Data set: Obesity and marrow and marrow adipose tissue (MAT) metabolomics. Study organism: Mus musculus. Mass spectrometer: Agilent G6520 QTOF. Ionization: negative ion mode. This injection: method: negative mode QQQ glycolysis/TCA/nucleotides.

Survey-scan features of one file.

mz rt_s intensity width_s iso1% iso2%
152.988 1229 1.3e3 9 - -
458.223 1229 8.2e2 14 - -
260.922 1230 1.2e3 46 - -
332.145 1230 8.9e2 13 - -
464.272 1231 1.3e3 168 - -
288.070 1231 1.1e3 11 - -
329.094 1231 1.1e3 9 - -
270.900 1231 1.0e3 12 - -
390.132 1232 7.4e2 19 - -
420.224 1233 9.6e2 17 - -
605.347 1233 9.1e2 15 - -
276.934 1234 1.5e3 179 - -
233.062 1234 1.0e3 16 - -
156.946 1234 9.7e2 22 - -
519.285 1235 8.3e2 29 - -
294.892 1236 1.5e3 86 - -
184.989 1236 7.6e2 9 - -
664.333 1237 8.6e2 28 - -
250.984 1238 1.6e3 39 - -
329.098 1238 1.4e3 29 - -
372.141 1238 8.3e2 27 - -
458.228 1238 8.3e2 36 - -
431.190 1238 7.7e2 11 - -
377.090 1238 7.4e2 26 - -
445.246 1239 1.4e3 12 - -
212.935 1239 1.1e3 19 - -
621.320 1239 1.1e3 4 - -
681.354 1239 9.6e2 41 - -
565.273 1239 8.1e2 36 - -
272.891 1240 8.3e2 13 - -
418.235 1241 1.5e3 9 - -
388.136 1243 1.6e3 78 - -
579.332 1243 1.1e3 65 - -
250.982 1245 1.3e3 26 - -
447.264 1245 8.7e2 4 - -
435.283 1245 8.6e2 12 - -
415.185 1245 7.4e2 15 - -
287.066 1245 7.4e2 17 - -
164.837 1246 9.9e2 11 - -
211.934 1247 1.5e3 59 - -
514.293 1247 8.3e2 12 - -
661.378 1248 8.6e2 20 - -
665.334 1248 7.7e2 26 - -
544.308 1248 7.7e2 12 - -
256.238 1249 1.0e3 24 - -
304.068 1249 8.9e2 20 - -
59.015 1249 7.9e2 9 - -
177.042 1249 7.8e2 22 - -
499.283 1250 1.5e3 122 - -
389.124 1250 1.2e3 105 - -
317.100 1250 1.2e3 17 - -
304.064 1250 1.0e3 12 - -
434.300 1251 1.4e3 59 - -
474.256 1251 1.1e3 19 - -
380.912 1251 9.5e2 15 - -
238.980 1251 7.8e2 17 - -
543.307 1251 7.6e2 8 - -
253.014 1252 1.3e3 22 - -
341.036 1252 1.1e3 89 - -
435.287 1252 9.3e2 44 - -
119.018 1253 1.1e3 32 - -
404.997 1253 1.0e3 31 - -
460.236 1253 9.4e2 5 - -
272.888 1253 7.5e2 25 - -
235.925 1254 1.0e3 86 - -
605.349 1254 8.7e2 35 43 -
331.106 1255 1.3e3 14 - -
420.231 1255 8.9e2 21 - -
328.961 1255 7.7e2 56 - -
486.258 1256 1.6e3 89 - -
475.282 1256 1.0e3 27 - -
256.242 1256 9.3e2 10 - -
581.356 1256 8.4e2 21 - -
500.269 1256 7.8e2 31 - -
665.340 1256 7.8e2 52 - -
459.309 1256 7.6e2 24 - -
663.344 1257 1.3e3 9 - -
471.260 1257 1.1e3 28 - -
506.298 1257 9.7e2 69 - -
449.294 1258 1.4e3 97 - -
485.269 1258 1.0e3 92 - -
174.061 1259 8.4e2 18 - -
390.130 1259 8.0e2 43 - -
672.341 1259 7.5e2 47 - -
346.095 1259 7.4e2 86 - -
532.319 1260 1.3e3 137 - -
404.997 1260 8.0e2 18 - -
291.099 1260 7.9e2 14 - -
477.270 1262 1.3e3 31 - -
545.301 1262 7.7e2 12 - -
637.349 1263 1.3e3 17 - -
331.103 1263 1.2e3 7 - -
294.997 1263 7.6e2 20 - -
329.097 1264 1.2e3 47 - -
474.264 1264 1.2e3 16 - -
288.069 1264 1.1e3 73 - -
543.299 1264 8.4e2 25 - -
565.272 1266 9.2e2 16 - -
460.241 1266 9.1e2 11 - -
473.275 1267 1.5e3 7 - -
395.871 1267 1.0e3 121 - -
317.094 1267 9.3e2 6 - -
420.227 1267 8.3e2 16 - -
419.222 1268 1.1e3 12 - -
331.109 1268 1.0e3 8 - -
299.822 1268 7.7e2 52 - -
403.000 1271 1.3e3 157 - -
250.985 1271 1.2e3 14 - -
673.343 1271 1.2e3 39 - -
477.276 1272 1.1e3 10 - -
276.057 1272 1.0e3 6 - -
317.100 1272 8.8e2 12 - -
360.145 1272 8.3e2 16 - -
502.273 1273 1.2e3 5 - -
253.022 1274 1.3e3 17 - -
119.018 1274 1.2e3 28 - -
661.377 1274 9.1e2 58 - -
371.872 1274 7.5e2 36 - -
226.946 1275 1.0e3 8 - -
544.304 1276 9.7e2 102 - -
78.960 1276 9.2e2 9 - -
244.956 1278 1.5e3 8 - -
681.355 1278 8.9e2 76 - -
270.939 1278 7.5e2 8 - -
253.017 1279 1.3e3 19 - -
250.981 1279 1.3e3 19 - -
445.251 1279 1.1e3 12 - -
460.236 1279 8.7e2 6 - -
196.996 1279 7.8e2 10 - -
516.289 1280 1.1e3 23 - -
475.275 1280 9.9e2 13 - -
395.869 1280 9.2e2 14 - -
699.358 1280 7.8e2 27 - -
209.066 1281 1.0e3 118 - -
450.312 1281 7.3e2 8 - -
491.275 1282 1.3e3 37 - -
390.257 1282 1.1e3 45 - -
477.268 1283 1.5e3 53 - -
348.881 1283 1.1e3 45 - -
332.140 1283 7.9e2 34 - -
514.300 1284 9.5e2 38 - -
177.042 1284 8.2e2 25 - -
434.302 1285 1.3e3 42 - -
408.284 1285 1.1e3 84 - -
420.222 1285 8.3e2 13 - -
317.101 1285 8.2e2 9 - -
331.926 1286 9.8e2 17 - -
504.007 1287 9.3e2 9 - -
439.878 1287 8.6e2 25 - -
450.303 1287 7.6e2 11 - -
527.278 1288 8.6e2 13 - -
372.141 1288 8.0e2 21 - -
397.869 1290 1.4e3 77 - -
214.918 1290 9.7e2 123 - -
408.287 1290 9.5e2 45 - -
605.351 1290 8.3e2 64 - -
445.244 1291 1.2e3 49 - -
673.341 1291 9.8e2 6 - -
699.354 1291 7.5e2 5 - -
500.270 1292 9.3e2 12 - -
531.311 1293 1.1e3 15 - -
329.927 1293 9.6e2 58 - -
516.297 1293 8.8e2 11 - -
459.315 1293 8.6e2 22 - -
673.346 1294 1.0e3 49 - -
474.257 1294 8.6e2 10 - -
317.094 1294 8.2e2 6 - -
194.913 1295 1.6e3 12 - -
297.826 1295 1.2e3 69 - -
475.276 1295 9.6e2 14 - -
591.331 1295 7.7e2 34 - -
419.276 1295 7.4e2 17 - -
326.025 1296 1.1e3 49 - -
517.285 1297 1.5e3 44 - -
447.270 1297 1.1e3 22 - -
579.333 1298 1.1e3 28 - -
471.264 1298 8.8e2 32 - -
514.300 1298 8.5e2 10 - -
435.285 1298 7.9e2 8 - -
519.280 1298 7.8e2 27 - -
729.357 1298 7.5e2 26 38 -
531.306 1299 1.3e3 52 - -
250.980 1299 1.2e3 15 - -
663.354 1299 1.0e3 16 - -
156.949 1299 9.3e2 23 - -
390.128 1299 7.7e2 18 - -
347.094 1300 1.3e3 9 - -
419.216 1301 1.1e3 12 - -
253.018 1301 1.0e3 7 - -
329.926 1301 9.7e2 48 - -
390.258 1301 9.5e2 46 - -
272.887 1301 7.4e2 16 - -
304.067 1302 9.8e2 25 - -
276.932 1303 1.5e3 8 - -
261.061 1303 1.4e3 89 - -
377.089 1303 1.1e3 5 - -
249.115 1303 9.9e2 26 - -
289.096 1303 9.3e2 16 - -
180.991 1303 8.6e2 6 - -
358.161 1303 8.0e2 36 - -
556.336 1303 7.6e2 26 - -
500.266 1303 7.5e2 17 - -
502.268 1304 1.2e3 29 - -
289.102 1304 1.1e3 10 - -
357.000 1304 1.1e3 5 - -
317.099 1304 1.0e3 11 - -
665.333 1304 8.4e2 11 - -
474.252 1304 8.1e2 16 - -
332.137 1304 8.1e2 10 - -
315.906 1304 7.9e2 35 - -
331.106 1305 1.1e3 28 - -
371.874 1305 1.1e3 19 - -
294.892 1306 1.5e3 66 - -
276.053 1306 9.6e2 39 - -
233.061 1307 1.3e3 22 - -
372.871 1307 8.0e2 131 - -
173.077 1308 8.0e2 138 - -
543.294 1308 7.8e2 25 - -
527.281 1308 7.8e2 27 - -
446.248 1309 1.0e3 10 - -
380.907 1310 7.8e2 10 - -
261.058 1311 1.1e3 24 - -
248.049 1311 9.1e2 30 - -
518.289 1311 7.9e2 21 - -
344.000 1312 1.4e3 80 - -
534.813 1312 8.9e2 39 - -
331.100 1312 7.5e2 11 - -
531.311 1313 1.2e3 13 - -
404.989 1313 1.0e3 12 - -
119.017 1313 9.6e2 19 - -
256.237 1314 1.0e3 9 - -
404.997 1314 8.1e2 36 - -
329.094 1315 1.1e3 7 - -
177.043 1315 9.9e2 6 - -
156.947 1315 9.2e2 23 - -
367.890 1316 1.0e3 30 - -
194.910 1317 1.3e3 32 - -
419.215 1317 9.8e2 8 - -
253.019 1317 8.7e2 6 - -
447.273 1318 9.2e2 20 - -
475.278 1318 7.6e2 9 - -
433.542 1319 1.1e3 10 - -
832.076 1320 1.3e3 10 - -
516.291 1320 7.7e2 7 - -
435.289 1320 7.6e2 37 - -
119.021 1320 7.3e2 6 - -
341.038 1321 8.7e2 14 - -
212.932 1322 1.4e3 224 - -
408.285 1322 9.8e2 28 - -
341.035 1322 8.5e2 65 - -
471.265 1322 8.1e2 9 - -
502.273 1324 1.0e3 6 - -
474.258 1324 8.1e2 7 - -
233.061 1325 1.2e3 8 - -
464.272 1327 1.2e3 73 - -
270.903 1327 1.1e3 11 - -
316.064 1327 8.5e2 17 - -
673.348 1328 8.5e2 25 - -
516.294 1328 8.3e2 8 - -
449.294 1329 1.2e3 134 - -
331.099 1329 1.0e3 9 - -
699.352 1329 7.6e2 8 44 -
194.908 1330 1.2e3 8 - -
514.290 1330 8.9e2 23 - -
475.277 1330 7.5e2 9 - -
249.977 1331 1.1e3 58 - -
348.881 1332 1.1e3 47 - -
390.256 1332 8.7e2 26 - -
473.273 1333 1.6e3 64 - -
502.268 1333 1.1e3 28 - -
367.890 1333 9.7e2 153 - -
506.299 1334 7.7e2 28 - -
579.331 1335 9.4e2 21 - -
235.926 1337 9.4e2 36 - -
477.271 1338 1.3e3 49 - -
304.066 1338 7.9e2 20 - -
447.269 1339 8.2e2 24 - -
663.353 1339 7.7e2 7 - -
491.272 1340 1.2e3 45 - -
332.139 1340 7.9e2 19 - -
253.022 1341 1.1e3 11 - -
326.024 1341 9.0e2 21 - -
288.072 1341 7.8e2 10 - -
219.847 1341 7.5e2 42 - -
472.253 1342 1.4e3 116 - -
209.063 1342 8.9e2 9 - -
272.888 1342 8.5e2 34 - -
250.978 1343 1.2e3 13 - -
474.262 1343 8.7e2 7 - -
261.059 1343 8.4e2 12 - -
527.280 1343 8.1e2 64 - -
331.099 1344 8.2e2 21 - -
434.300 1345 1.1e3 34 - -
506.292 1345 9.0e2 10 - -
397.866 1346 1.1e3 20 - -
233.062 1346 1.0e3 8 - -
209.065 1346 9.2e2 17 - -
516.287 1346 8.1e2 19 - -
485.271 1347 8.9e2 27 - -
291.102 1347 8.8e2 13 - -
531.306 1348 1.2e3 29 - -
194.911 1349 1.1e3 22 - -
329.927 1349 8.4e2 21 - -
546.316 1349 8.1e2 47 - -
211.934 1350 1.6e3 85 - -
331.104 1350 1.1e3 9 - -
119.018 1350 1.1e3 31 - -
744.089 1351 1.6e3 10 32 -
256.239 1351 1.3e3 147 - -
727.363 1351 7.5e2 94 40 -
486.258 1353 1.2e3 124 - -
637.344 1353 9.8e2 154 - -
389.124 1353 9.2e2 22 - -
516.292 1353 8.6e2 9 - -
371.542 1353 7.9e2 9 - -
663.348 1354 1.0e3 65 - -
304.064 1355 8.1e2 40 - -
275.105 1355 7.4e2 11 - -
517.283 1356 1.3e3 35 - -
419.273 1357 7.8e2 9 - -
316.069 1359 8.8e2 21 - -
408.284 1360 9.1e2 15 - -
447.266 1360 8.2e2 16 - -
261.060 1361 1.1e3 48 - -
233.061 1361 1.1e3 12 - -
663.358 1361 8.8e2 8 - -
168.991 1361 8.1e2 87 - -
329.929 1361 8.0e2 16 - -
194.909 1362 9.6e2 10 - -
532.314 1363 9.2e2 24 - -
390.256 1363 8.7e2 36 - -
368.888 1364 7.8e2 46 - -
208.073 1364 7.7e2 71 - -
673.347 1364 7.5e2 36 - -
250.981 1365 1.0e3 14 - -
180.992 1366 9.1e2 73 - -
500.842 1366 7.4e2 40 - -
491.267 1367 1.2e3 10 - -
418.236 1367 1.0e3 28 - -
516.296 1368 8.6e2 14 - -
329.096 1370 1.5e3 56 - -
502.265 1370 1.0e3 19 - -
579.333 1370 9.0e2 68 - -
426.024 1372 1.3e3 13 - -
238.981 1372 1.1e3 54 - -
372.872 1372 8.9e2 20 - -
326.024 1373 9.6e2 69 - -
518.857 1373 8.5e2 22 - -
193.057 1373 8.3e2 14 - -
194.912 1375 1.2e3 13 - -
446.244 1376 1.3e3 36 - -
531.301 1377 1.0e3 30 - -
235.925 1377 1.0e3 75 - -
673.340 1377 7.4e2 12 50 -
447.267 1378 7.4e2 6 - -
416.272 1379 8.0e2 154 44 -
504.305 1380 1.3e3 9 - -
505.285 1381 1.4e3 58 - -
119.020 1381 1.2e3 15 - -
434.298 1381 1.1e3 13 - -
199.806 1381 8.2e2 36 - -
389.126 1382 9.1e2 23 - -
255.824 1383 1.2e3 88 - -
474.259 1383 8.7e2 26 - -
475.285 1383 8.3e2 25 - -
230.988 1383 7.5e2 30 - -
517.283 1384 1.1e3 47 - -
418.235 1384 1.0e3 13 - -
348.885 1384 8.4e2 36 - -
506.301 1385 7.6e2 13 - -
341.039 1386 7.8e2 8 - -
447.275 1386 7.5e2 9 - -
270.902 1387 9.8e2 9 - -
209.066 1387 8.9e2 34 - -
331.105 1387 7.5e2 15 - -
531.310 1388 9.8e2 8 - -
485.270 1388 8.9e2 25 - -
456.835 1388 8.1e2 54 - -
211.935 1389 1.3e3 10 - -
233.062 1390 1.1e3 9 - -
356.998 1390 8.4e2 74 - -
546.323 1390 7.5e2 9 - -
418.233 1391 1.1e3 51 - -
341.035 1393 8.2e2 19 - -
372.137 1393 7.8e2 13 - -
372.869 1394 9.5e2 18 - -
445.246 1395 9.1e2 7 - -
420.224 1395 7.5e2 13 - -
473.269 1396 1.5e3 24 - -
502.268 1396 1.1e3 65 - -
412.828 1396 8.5e2 102 - -
505.284 1397 1.3e3 79 - -
331.109 1397 8.4e2 7 - -
250.985 1398 1.3e3 7 - -
534.813 1399 8.1e2 72 - -
211.934 1400 1.6e3 186 - -
637.337 1400 9.2e2 9 - -
439.879 1400 8.6e2 78 - -
294.892 1401 1.7e3 86 - -
195.810 1401 1.0e3 8 - -
